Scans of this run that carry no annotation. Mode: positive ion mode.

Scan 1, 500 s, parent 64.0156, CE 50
(50.401, 671)
(64.016, 999)

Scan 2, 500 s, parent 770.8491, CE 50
(80.948, 999)
(82.945, 204)
(90.977, 229)
(108.122, 93)
(167.871, 89)
(206.894, 155)
(216.924, 154)
(264.851, 182)
(618.491, 107)
(629.432, 129)

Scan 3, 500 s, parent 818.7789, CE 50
(90.977, 640)
(158.964, 323)
(216.923, 999)
(344.888, 339)
(380.265, 311)
(398.346, 289)
(581.281, 331)
(598.221, 318)

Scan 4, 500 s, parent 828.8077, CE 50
(216.923, 999)
(226.950, 803)
(325.206, 658)
(346.701, 630)
(500.685, 605)
(654.114, 624)

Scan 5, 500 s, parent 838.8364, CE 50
(90.977, 999)
(196.862, 405)
(206.894, 533)
(216.923, 766)
(255.005, 422)
(264.850, 441)

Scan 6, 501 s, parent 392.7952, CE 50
(80.948, 999)
(82.945, 339)
(90.977, 67)
(198.861, 31)

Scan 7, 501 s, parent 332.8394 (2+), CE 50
(73.625, 50)
(75.037, 45)
(75.606, 48)
(80.948, 681)
(90.976, 76)
(91.054, 952)
(92.058, 75)
(172.805, 48)
(182.648, 53)
(228.423, 999)
(240.268, 280)
(241.272, 58)
(516.631, 54)

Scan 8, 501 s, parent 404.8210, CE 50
(80.948, 529)
(82.945, 999)
(90.977, 149)
(286.907, 63)
(347.684, 75)

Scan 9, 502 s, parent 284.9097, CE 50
(60.387, 252)
(70.279, 262)
(80.511, 259)
(80.948, 833)
(124.016, 276)
(228.425, 999)

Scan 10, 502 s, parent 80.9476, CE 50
(43.766, 11)
(47.281, 12)
(59.447, 12)
(80.948, 999)

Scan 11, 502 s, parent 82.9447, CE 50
(42.034, 13)
(43.949, 14)
(74.933, 14)
(82.945, 999)

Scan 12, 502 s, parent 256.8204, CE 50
(80.948, 999)
(82.945, 383)

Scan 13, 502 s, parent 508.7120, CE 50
(80.948, 999)
(82.945, 231)
(196.865, 75)
(234.740, 53)
(353.057, 52)
(380.068, 45)

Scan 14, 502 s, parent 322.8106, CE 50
(51.360, 87)
(58.976, 77)
(80.948, 999)
(101.468, 79)
(105.975, 79)
(142.651, 76)
(149.790, 77)
(228.425, 343)
(296.624, 93)

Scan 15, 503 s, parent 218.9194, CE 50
(80.948, 33)
(82.945, 999)
(90.977, 167)

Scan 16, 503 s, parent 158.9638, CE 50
(90.977, 999)
(148.443, 43)

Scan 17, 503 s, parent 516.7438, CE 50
(55.346, 69)
(56.590, 68)
(80.948, 999)
(100.485, 71)
(142.564, 61)
(206.894, 123)
(228.400, 385)
(228.433, 514)

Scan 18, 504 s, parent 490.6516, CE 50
(80.948, 999)
(82.945, 428)
(90.976, 50)
(140.904, 75)
(198.862, 64)
(256.821, 60)

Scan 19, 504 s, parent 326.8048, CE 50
(51.595, 66)
(80.948, 274)
(82.945, 165)
(88.114, 73)
(132.605, 64)
(138.295, 65)
(146.757, 67)
(195.693, 76)
(228.417, 999)

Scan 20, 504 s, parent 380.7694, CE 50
(51.180, 56)
(53.721, 76)
(80.948, 999)
(84.178, 48)
(126.884, 51)
(138.906, 105)
(228.418, 880)
(336.552, 73)

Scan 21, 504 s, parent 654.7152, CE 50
(80.948, 783)
(87.448, 127)
(151.319, 121)
(174.499, 146)
(183.607, 138)
(216.922, 201)
(228.368, 275)
(228.417, 999)
(228.478, 148)

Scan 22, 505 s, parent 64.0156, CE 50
(44.065, 665)
(64.016, 999)

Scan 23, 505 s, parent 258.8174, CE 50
(50.980, 69)
(65.726, 75)
(80.948, 999)
(82.945, 884)
(121.673, 83)
(228.397, 357)
(228.429, 920)

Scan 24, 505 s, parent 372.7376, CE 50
(56.467, 74)
(56.816, 78)
(80.948, 999)
(82.945, 152)
(138.455, 69)
(228.402, 275)
(228.434, 316)
(279.530, 92)
(292.962, 77)

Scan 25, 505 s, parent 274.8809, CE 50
(63.634, 211)
(67.589, 230)
(80.948, 999)
(115.896, 227)
(228.410, 916)

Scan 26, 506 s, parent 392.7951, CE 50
(80.948, 999)
(82.945, 254)
(93.948, 55)
(108.941, 52)
(117.948, 51)
(119.100, 54)
(138.907, 59)
(198.862, 66)

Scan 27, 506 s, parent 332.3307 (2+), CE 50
(80.948, 40)
(91.054, 999)
(228.397, 64)
(228.429, 188)
(240.269, 292)
(332.331, 783)

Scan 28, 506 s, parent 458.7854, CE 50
(80.948, 408)
(90.673, 68)
(90.977, 83)
(102.741, 64)
(121.769, 64)
(124.682, 70)
(139.909, 58)
(228.418, 999)

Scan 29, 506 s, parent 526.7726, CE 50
(62.848, 81)
(80.948, 402)
(157.444, 74)
(228.397, 383)
(228.429, 999)
(241.220, 83)
(346.945, 78)

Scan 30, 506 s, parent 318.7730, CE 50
(53.062, 484)
(77.041, 587)
(80.948, 921)
(82.945, 999)
(95.090, 612)

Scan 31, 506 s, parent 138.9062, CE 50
(80.948, 999)
(84.880, 226)
(111.091, 279)

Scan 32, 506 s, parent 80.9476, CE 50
(43.561, 12)
(47.837, 13)
(47.990, 13)
(56.488, 12)
(74.933, 12)
(80.948, 999)

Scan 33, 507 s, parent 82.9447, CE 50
(42.034, 61)
(45.044, 21)
(82.945, 999)

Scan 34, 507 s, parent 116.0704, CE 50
(70.065, 999)
(116.071, 197)

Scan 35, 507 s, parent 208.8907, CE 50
(70.065, 193)
(80.948, 792)
(82.945, 999)

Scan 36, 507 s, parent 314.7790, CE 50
(80.948, 590)
(82.945, 162)
(99.214, 83)
(146.967, 73)
(223.509, 79)
(228.417, 999)

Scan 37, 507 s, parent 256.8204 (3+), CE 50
(80.948, 999)
(82.944, 356)
(138.906, 48)
(176.247, 46)
(182.274, 44)
(227.627, 54)
(228.406, 357)
(228.438, 144)
(240.592, 48)
(242.526, 53)
(316.979, 58)
(409.264, 50)

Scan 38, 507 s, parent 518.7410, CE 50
(80.948, 999)
(112.013, 188)
(113.799, 223)
(164.262, 181)
(181.419, 194)
(212.706, 212)
(228.406, 249)
(279.893, 192)

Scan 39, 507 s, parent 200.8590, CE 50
(64.590, 345)
(70.174, 366)
(76.422, 325)
(82.945, 999)
(89.591, 480)
(94.191, 334)
(151.816, 315)
(157.774, 393)

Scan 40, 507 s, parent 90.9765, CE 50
(46.987, 839)
(47.117, 706)
(74.509, 758)
(90.977, 999)

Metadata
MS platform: Thermo Orbitrap Exploris 240
This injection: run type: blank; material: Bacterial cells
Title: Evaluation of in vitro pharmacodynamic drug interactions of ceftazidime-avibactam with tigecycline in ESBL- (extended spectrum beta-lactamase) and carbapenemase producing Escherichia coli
